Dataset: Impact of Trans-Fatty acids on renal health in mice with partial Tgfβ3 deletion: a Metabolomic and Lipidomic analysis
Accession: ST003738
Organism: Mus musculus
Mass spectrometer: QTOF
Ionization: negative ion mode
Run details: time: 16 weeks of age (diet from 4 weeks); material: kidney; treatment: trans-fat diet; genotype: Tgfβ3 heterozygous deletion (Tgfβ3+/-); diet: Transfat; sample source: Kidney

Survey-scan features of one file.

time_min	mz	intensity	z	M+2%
23.95	191.931	1.6e3	-	-
23.95	842.948	9.4e2	-	-
23.98	196.921	1.1e3	-	-
24.00	276.895	1.1e3	-	-
24.03	291.884	1.1e3	-	-
24.03	170.911	1.0e3	-	-
24.03	207.922	1.0e3	-	-
24.03	248.886	9.6e2	-	-
24.05	650.865	1.1e3	-	-
24.05	141.889	9.4e2	-	-
24.06	514.892	1.4e3	-	-
24.06	305.866	1.4e3	-	-
24.06	1144.926	1.0e3	-	-
24.10	118.980	2.0e3	-	-
24.10	268.897	1.3e3	-	-
24.10	185.925	1.1e3	-	-
24.11	756.955	9.7e2	-	-
24.13	390.875	1.1e3	-	-
24.15	116.986	1.5e3	-	-
24.16	144.923	9.7e2	-	-
24.16	262.912	9.4e2	-	-
24.18	526.850	9.7e2	-	-
24.20	180.899	2.9e3	-	-
24.21	236.928	1.2e3	-	-
24.21	666.837	1.0e3	-	-
24.23	180.902	3.1e3	-	-
24.23	188.941	1.5e3	-	-
24.23	626.970	1.1e3	-	-
24.25	61.989	1.4e3	-	-
24.26	160.976	2.4e3	-	-
24.26	305.862	1.3e3	-	-
24.26	598.851	1.2e3	-	-
24.26	303.914	1.0e3	-	-
24.28	250.982	1.1e3	-	-
24.28	342.849	9.8e2	-	-
24.31	266.152	1.1e3	-	-
24.33	248.886	1.0e3	-	-
24.38	202.939	2.6e3	-	-
24.38	180.913	1.9e3	-	-
24.38	336.860	1.4e3	-	-
